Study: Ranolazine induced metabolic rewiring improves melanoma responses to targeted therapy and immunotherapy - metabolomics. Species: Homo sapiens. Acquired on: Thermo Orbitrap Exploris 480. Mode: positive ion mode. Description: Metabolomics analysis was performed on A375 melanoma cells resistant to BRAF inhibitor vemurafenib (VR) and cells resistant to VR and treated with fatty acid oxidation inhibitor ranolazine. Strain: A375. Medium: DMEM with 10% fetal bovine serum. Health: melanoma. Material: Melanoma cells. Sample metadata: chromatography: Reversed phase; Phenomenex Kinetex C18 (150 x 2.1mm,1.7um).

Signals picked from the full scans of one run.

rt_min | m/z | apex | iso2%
1.79 | 162.076 | 5.6e4 | -
1.79 | 245.186 | 7.3e5 | -
1.79 | 388.254 | 7.0e5 | -
1.79 | 377.146 | 2.6e5 | -
1.79 | 371.228 | 1.4e5 | -
1.79 | 393.209 | 1.3e5 | -
1.79 | 225.109 | 9.2e4 | -
1.79 | 155.992 | 8.1e4 | -
1.79 | 209.138 | 6.4e4 | -
1.80 | 130.159 | 5.4e5 | -
1.80 | 272.186 | 2.7e5 | -
1.80 | 269.138 | 2.0e5 | -
1.80 | 402.233 | 1.4e5 | -
1.80 | 363.011 | 8.5e4 | -
1.80 | 299.146 | 7.7e4 | -
1.80 | 227.175 | 6.2e4 | -
1.80 | 98.515 | 6.1e4 | -
1.80 | 432.280 | 4.9e5 | -
1.80 | 279.170 | 4.7e5 | -
1.80 | 163.022 | 4.5e5 | -
1.80 | 316.176 | 3.9e5 | -
1.80 | 219.113 | 2.8e5 | -
1.80 | 695.325 | 2.5e5 | -
1.80 | 210.135 | 2.4e5 | -
1.80 | 451.831 | 2.1e5 | -
1.80 | 289.162 | 1.8e5 | -
1.80 | 269.102 | 1.6e5 | -
1.80 | 370.035 | 1.6e5 | -
1.80 | 156.102 | 1.5e5 | -
1.80 | 130.515 | 1.5e5 | -
1.80 | 290.091 | 1.4e5 | -
1.80 | 190.090 | 1.3e5 | -
1.80 | 202.086 | 1.3e5 | -
1.80 | 184.535 | 1.2e5 | -
1.80 | 192.035 | 1.2e5 | -
1.80 | 192.541 | 1.1e5 | -
1.80 | 367.136 | 9.6e4 | -
1.80 | 184.554 | 8.5e4 | -
1.80 | 188.984 | 6.8e4 | -
1.80 | 313.162 | 6.1e4 | -
